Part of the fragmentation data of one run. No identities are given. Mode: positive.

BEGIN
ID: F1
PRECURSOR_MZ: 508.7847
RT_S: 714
> 130.984 27
> 177.051 31
> 195.121 36
> 218.921 33
> 226.249 33
> 227.136 31
> 241.176 31
> 242.280 35
> 256.315 48
> 259.799 28
> 285.200 27
> 289.683 29
> 301.207 29
> 304.981 31
> 362.197 33
> 371.159 28
> 422.239 28
> 439.381 33
> 441.147 35
> 441.299 100
> 463.249 35
> 468.995 38
> 485.875 29
> 505.542 50
> 506.343 37
> 506.559 37
> 506.876 35
> 507.252 33
END

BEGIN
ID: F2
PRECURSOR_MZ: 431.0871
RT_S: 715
> 90.976 3
> 125.104 3
> 158.961 21
> 159.974 3
> 184.893 3
> 226.952 100
> 227.957 6
> 228.963 3
> 295.001 3
> 295.232 4
> 296.999 4
> 303.068 3
> 311.295 6
> 362.125 5
> 362.916 5
> 365.195 4
> 366.912 3
> 415.262 3
> 416.243 3
> 428.232 3
> 428.386 3
> 428.728 5
> 429.180 3
> 429.235 4
> 429.278 15
> 429.317 10
> 429.404 4
END

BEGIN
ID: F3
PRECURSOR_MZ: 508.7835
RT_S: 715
> 110.092 43
> 171.058 48
> 185.055 62
> 226.253 54
> 254.279 56
> 256.290 41
> 272.972 44
> 284.223 44
> 307.804 48
> 318.798 42
> 327.244 66
> 343.228 47
> 382.178 51
> 439.247 60
> 441.297 87
> 442.343 53
> 443.317 43
> 457.106 58
> 460.212 46
> 462.182 51
> 471.109 58
> 489.803 48
> 505.340 43
> 505.542 46
> 506.281 44
> 506.338 66
> 506.558 100
> 507.249 47
END

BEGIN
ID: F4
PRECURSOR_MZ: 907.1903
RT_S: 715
> 142.936 11
> 150.139 12
> 158.961 12
> 218.044 9
> 226.951 100
> 285.264 9
> 334.897 12
> 349.185 9
> 362.928 17
> 430.911 13
> 457.331 9
> 494.565 42
> 495.561 16
> 498.900 10
> 505.927 10
> 549.274 9
> 566.883 11
> 578.302 10
> 634.889 16
> 702.862 38
> 703.845 15
> 756.480 9
> 768.882 11
> 770.835 17
> 770.852 10
> 770.870 19
> 792.715 9
> 903.550 28
END

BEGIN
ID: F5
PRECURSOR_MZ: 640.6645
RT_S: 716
> 158.967 49
> 165.010 43
> 207.075 42
> 224.979 38
> 226.949 63
> 232.988 100
> 234.119 40
> 243.943 38
> 265.973 50
> 267.283 55
> 283.279 41
> 300.957 42
> 303.148 44
> 309.146 54
> 362.940 44
> 371.174 52
> 396.907 50
> 418.271 45
> 430.940 44
> 553.297 49
> 569.302 49
> 570.326 42
> 572.475 45
> 591.286 45
> 637.528 49
> 638.340 40
> 638.535 47
> 638.604 71
END

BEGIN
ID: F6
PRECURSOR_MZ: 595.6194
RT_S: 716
> 94.056 45
> 97.082 38
> 155.070 44
> 158.967 39
> 183.102 43
> 197.828 38
> 226.953 61
> 254.288 95
> 265.965 66
> 268.319 46
> 282.319 43
> 294.944 39
> 300.091 39
> 315.219 47
> 324.008 38
> 362.926 100
> 375.913 63
> 380.432 39
> 425.256 40
> 525.288 51
> 526.293 63
> 540.583 40
> 547.295 40
> 548.336 39
> 592.407 42
> 592.918 39
> 593.377 67
> 593.467 68
END

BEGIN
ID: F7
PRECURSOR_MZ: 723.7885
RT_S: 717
> 126.970 21
> 161.061 25
> 169.051 20
> 226.950 25
> 233.202 19
> 235.911 22
> 279.232 19
> 300.967 24
> 405.317 18
> 419.277 51
> 430.926 33
> 443.099 21
> 474.949 21
> 499.242 100
> 500.247 34
> 589.353 20
> 611.376 25
> 612.364 21
> 654.445 20
> 685.436 61
> 689.329 19
> 691.404 19
> 699.074 19
> 707.686 19
> 719.851 33
> 720.799 26
> 721.490 20
> 723.793 24
END

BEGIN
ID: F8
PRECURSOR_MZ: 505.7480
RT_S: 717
> 135.009 27
> 150.132 28
> 158.966 29
> 185.895 24
> 197.970 24
> 226.254 28
> 226.948 44
> 232.986 24
> 254.282 24
> 261.223 29
> 301.185 24
> 301.223 28
> 301.966 24
> 322.866 27
> 353.083 26
> 358.261 28
> 362.931 23
> 372.173 25
> 381.198 25
> 393.070 26
> 421.212 30
> 437.237 100
> 438.233 24
> 439.161 24
> 456.840 28
> 503.281 44
> 503.391 26
> 503.811 24
END

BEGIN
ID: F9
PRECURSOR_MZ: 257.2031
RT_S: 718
> 90.013 86
> 120.991 83
> 167.076 76
> 175.046 74
> 188.827 64
> 189.161 62
> 190.092 81
> 190.963 85
> 200.062 100
> 208.988 93
> 239.149 62
> 240.147 71
END

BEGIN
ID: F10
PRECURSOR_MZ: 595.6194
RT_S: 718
> 158.960 38
> 171.067 50
> 183.107 34
> 186.000 51
> 191.012 36
> 226.949 74
> 232.101 37
> 257.124 35
> 294.931 37
> 315.145 36
> 320.849 36
> 323.973 44
> 333.173 34
> 362.927 36
> 388.854 34
> 398.411 47
> 441.288 41
> 464.520 34
> 524.606 50
> 525.292 100
> 527.289 37
> 538.648 36
> 539.590 46
> 584.842 37
> 593.307 37
> 593.417 86
> 593.518 39
> 593.913 36
END

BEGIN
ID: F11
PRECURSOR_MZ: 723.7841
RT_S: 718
> 130.160 27
> 132.990 23
> 135.116 26
> 226.955 85
> 252.878 27
> 252.965 22
> 265.964 28
> 305.184 22
> 319.270 23
> 362.932 36
> 385.198 31
> 419.284 24
> 430.903 37
> 447.899 21
> 469.374 20
> 471.411 23
> 477.352 22
> 478.809 21
> 498.899 22
> 499.244 100
> 499.286 32
> 566.902 27
> 611.385 32
> 613.309 26
> 651.943 21
> 685.437 49
> 721.415 22
> 721.471 26
END

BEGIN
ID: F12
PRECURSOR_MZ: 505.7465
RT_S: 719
> 155.063 23
> 158.960 29
> 171.065 23
> 227.060 26
> 242.106 28
> 242.921 23
> 243.949 24
> 252.873 26
> 256.306 39
> 271.157 23
> 300.980 22
> 311.198 32
> 318.950 24
> 364.962 24
> 371.165 23
> 379.925 27
> 391.212 23
> 402.799 27
> 437.235 100
> 438.248 44
> 439.239 24
> 441.268 23
> 457.275 34
> 458.293 27
> 459.222 26
> 503.286 51
> 503.321 54
> 503.350 33
END

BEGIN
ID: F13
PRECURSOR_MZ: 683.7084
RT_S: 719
> 150.122 43
> 209.116 37
> 210.052 50
> 216.965 40
> 217.115 44
> 226.950 100
> 257.930 40
> 264.270 36
> 299.198 36
> 311.923 33
> 319.133 36
> 327.242 33
> 341.113 37
> 378.365 36
> 379.938 42
> 430.910 39
> 446.876 34
> 474.740 36
> 504.944 37
> 547.510 35
> 566.896 32
> 605.883 37
> 612.448 34
> 614.410 41
> 629.519 32
> 657.422 37
> 680.988 37
> 681.550 39
END

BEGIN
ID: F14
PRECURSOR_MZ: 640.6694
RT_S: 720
> 122.096 55
> 171.070 52
> 199.092 50
> 200.098 50
> 265.984 49
> 268.006 58
> 283.266 58
> 294.945 58
> 300.984 51
> 320.884 50
> 339.018 52
> 339.344 57
> 362.941 52
> 376.217 50
> 420.876 50
> 430.923 59
> 442.126 55
> 447.910 48
> 498.887 51
> 498.922 52
> 506.945 57
> 569.306 69
> 570.317 100
> 575.498 48
> 578.122 49
> 594.948 53
> 638.320 56
> 638.393 49
END

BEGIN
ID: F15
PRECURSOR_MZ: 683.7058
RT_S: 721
> 72.030 45
> 151.115 51
> 158.961 53
> 170.088 40
> 173.154 37
> 226.953 100
> 243.942 45
> 249.241 44
> 255.239 60
> 259.247 43
> 318.059 52
> 347.246 43
> 362.920 52
> 381.081 40
> 415.163 39
> 433.299 38
> 445.385 45
> 464.931 49
> 526.474 41
> 582.379 53
> 614.377 38
> 619.353 41
> 621.241 38
> 643.303 45
> 663.474 38
> 666.669 45
> 680.440 50
> 681.590 40
END

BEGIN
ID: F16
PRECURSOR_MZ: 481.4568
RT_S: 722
> 112.046 17
> 127.141 15
> 128.150 20
> 149.014 15
> 191.084 19
> 209.048 23
> 226.958 33
> 242.245 16
> 243.946 20
> 244.935 17
> 245.065 18
> 265.959 19
> 269.165 17
> 286.315 16
> 307.206 19
> 315.145 18
> 366.887 16
> 373.841 19
> 375.207 16
> 428.895 16
> 435.335 16
> 439.275 16
> 440.213 27
> 441.294 100
> 442.296 26
> 446.287 22
> 478.768 17
> 479.526 28
END

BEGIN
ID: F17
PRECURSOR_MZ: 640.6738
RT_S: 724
> 122.092 33
> 214.154 44
> 226.951 38
> 232.972 38
> 238.117 43
> 265.976 56
> 283.269 37
> 284.269 59
> 300.965 38
> 311.285 39
> 312.304 35
> 320.861 33
> 362.937 49
> 393.304 36
> 397.224 35
> 402.244 45
> 427.229 34
> 436.934 36
> 440.943 36
> 464.537 52
> 507.162 50
> 520.583 54
> 524.998 45
> 528.344 37
> 555.225 51
> 598.294 35
> 605.611 34
> 638.672 100
END

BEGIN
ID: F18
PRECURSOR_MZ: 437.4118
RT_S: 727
> 127.112 86
> 129.986 64
> 184.889 64
> 195.126 64
> 197.985 100
> 216.911 73
> 219.091 66
> 242.258 75
> 243.939 68
> 245.302 70
> 265.966 96
> 285.014 62
> 302.060 82
> 353.161 64
> 371.151 71
> 376.195 73
> 406.704 77
> 435.151 66
> 435.275 70
END

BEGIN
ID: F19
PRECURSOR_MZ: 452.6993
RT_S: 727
> 158.963 100
> 189.090 85
> 272.173 74
> 315.102 87
> 318.921 83
> 387.030 100
> 394.215 89
> 400.847 79
> 413.166 89
> 419.768 83
> 450.171 74
END

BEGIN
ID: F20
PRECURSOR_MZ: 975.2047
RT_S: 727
> 105.034 10
> 158.963 15
> 226.949 100
> 243.945 10
> 265.967 15
> 294.939 21
> 312.952 10
> 315.099 10
> 333.946 10
> 362.932 37
> 385.224 11
> 430.916 15
> 434.028 10
> 441.296 24
> 442.283 11
> 475.157 10
> 495.564 10
> 507.210 11
> 566.883 32
> 634.845 10
> 642.484 11
> 702.856 19
> 704.638 11
> 745.045 11
> 770.855 11
> 838.840 21
> 839.844 15
> 884.809 10
END

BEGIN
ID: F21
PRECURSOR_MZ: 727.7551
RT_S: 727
> 109.098 48
> 119.086 53
> 130.163 38
> 155.066 35
> 158.960 38
> 207.128 40
> 233.090 39
> 243.166 40
> 276.993 47
> 311.293 44
> 313.209 37
> 326.861 42
> 422.360 36
> 430.910 81
> 441.279 41
> 447.376 37
> 467.378 38
> 473.118 37
> 513.295 47
> 524.827 38
> 528.868 38
> 547.406 49
> 597.343 35
> 657.366 50
> 683.634 39
> 685.435 96
> 686.442 100
> 725.515 36
END

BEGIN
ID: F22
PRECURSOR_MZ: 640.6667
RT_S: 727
> 122.096 100
> 156.133 74
> 216.911 58
> 224.152 54
> 226.949 64
> 284.282 57
> 300.968 59
> 311.300 75
> 343.234 64
> 366.004 68
> 391.214 67
> 401.920 67
> 430.904 55
> 438.025 57
> 497.274 82
> 504.221 68
> 504.933 55
> 507.085 63
> 536.242 57
> 553.310 75
> 569.857 62
> 593.547 57
> 597.538 59
> 636.623 57
> 637.521 76
> 638.513 78
> 638.680 75
> 639.080 67
END

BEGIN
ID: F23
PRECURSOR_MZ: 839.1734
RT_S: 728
> 151.130 11
> 160.036 10
> 226.950 100
> 227.012 10
> 242.943 10
> 294.934 29
> 342.203 10
> 362.924 28
> 409.241 11
> 430.915 41
> 430.989 10
> 431.921 10
> 437.184 9
> 498.908 9
> 516.008 11
> 566.889 54
> 566.954 11
> 567.896 16
> 569.867 11
> 634.877 18
> 635.882 24
> 651.483 10
> 702.867 17
> 703.884 14
> 771.496 20
> 835.620 13
> 836.553 10
> 837.563 12
END

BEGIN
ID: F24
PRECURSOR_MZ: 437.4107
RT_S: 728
> 173.077 42
> 189.123 44
> 226.954 60
> 231.017 46
> 232.981 100
> 242.246 55
> 300.970 80
> 302.091 42
> 303.143 55
> 320.843 49
> 331.185 46
> 331.656 54
> 370.050 43
> 371.171 86
> 372.173 38
> 377.230 48
> 434.285 81
> 435.199 43
END

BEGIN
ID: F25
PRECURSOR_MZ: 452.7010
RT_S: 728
> 162.008 53
> 175.017 54
> 209.017 59
> 218.923 84
> 228.258 50
> 245.957 51
> 250.947 74
> 251.016 50
> 276.149 80
> 305.173 60
> 311.170 50
> 315.919 64
> 318.872 71
> 329.132 63
> 340.347 71
> 382.200 79
> 382.321 64
> 400.338 53
> 413.243 66
> 413.271 50
> 415.438 64
> 419.251 61
> 450.227 74
> 450.260 100
> 450.332 60
END

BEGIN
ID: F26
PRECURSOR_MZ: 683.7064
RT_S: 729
> 121.119 59
> 158.965 63
> 226.951 97
> 227.952 100
> 243.942 99
> 264.126 63
> 264.268 54
> 265.966 53
> 277.954 55
> 283.193 53
> 311.305 85
> 362.914 82
> 383.146 68
> 407.347 58
> 435.966 55
> 439.200 55
> 482.271 53
> 499.920 68
> 500.917 57
> 532.889 57
> 546.125 54
> 607.388 55
> 613.350 88
> 625.587 55
> 642.460 57
> 667.506 55
> 681.353 54
> 681.618 54
END

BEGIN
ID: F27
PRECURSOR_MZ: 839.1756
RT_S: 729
> 98.052 9
> 158.961 7
> 226.951 100
> 228.950 8
> 302.008 9
> 305.204 10
> 333.179 7
> 346.148 7
> 362.928 24
> 415.320 9
> 430.914 15
> 431.908 13
> 432.911 7
> 447.928 8
> 498.904 15
> 499.897 9
> 537.918 9
> 566.892 52
> 567.880 15
> 634.874 26
> 651.477 11
> 702.862 30
> 703.844 10
> 704.881 10
> 770.835 7
> 771.489 14
> 772.492 11
> 837.531 7
END

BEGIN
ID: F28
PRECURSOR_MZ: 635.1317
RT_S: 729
> 106.030 7
> 158.962 27
> 183.959 9
> 226.949 100
> 265.958 11
> 267.041 7
> 283.265 9
> 294.940 10
> 295.956 7
> 309.305 7
> 312.128 9
> 324.348 7
> 330.989 8
> 336.952 7
> 362.928 67
> 363.930 7
> 375.192 7
> 430.914 60
> 431.912 10
> 432.913 7
> 437.267 8
> 466.218 7
> 467.198 7
> 479.282 9
> 498.904 13
> 598.895 8
> 632.528 8
> 633.284 7
END

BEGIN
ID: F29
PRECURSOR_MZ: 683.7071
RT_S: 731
> 121.017 39
> 122.125 94
> 130.022 42
> 158.999 50
> 171.109 48
> 172.155 45
> 185.123 51
> 227.003 100
> 249.974 47
> 320.343 41
> 329.255 46
> 338.303 43
> 343.133 40
> 363.015 61
> 391.298 48
> 416.362 41
> 431.005 40
> 446.913 44
> 462.052 42
> 470.044 67
> 481.335 42
> 529.959 46
> 583.471 48
> 619.681 62
> 624.719 43
> 642.575 62
> 680.594 50
> 681.588 60
END

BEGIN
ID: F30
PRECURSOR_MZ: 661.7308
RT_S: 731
> 151.110 47
> 157.182 44
> 159.004 44
> 179.111 100
> 226.139 46
> 227.009 71
> 234.210 53
> 243.734 50
> 250.059 53
> 253.029 53
> 304.319 45
> 323.070 48
> 334.890 50
> 363.009 67
> 377.282 45
> 382.382 46
> 523.715 47
> 524.939 48
> 526.967 52
> 549.474 62
> 550.480 52
> 556.213 47
> 591.482 51
> 658.532 63
> 658.678 52
> 659.521 57
> 659.639 84
> 659.704 71
END

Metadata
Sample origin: Cyanobacteria
Mass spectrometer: maXis
Preparation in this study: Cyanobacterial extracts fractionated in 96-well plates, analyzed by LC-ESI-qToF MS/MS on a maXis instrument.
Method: LC-ESI-qToF MS/MS, maXis
Study: Cyanobacteria
MassIVE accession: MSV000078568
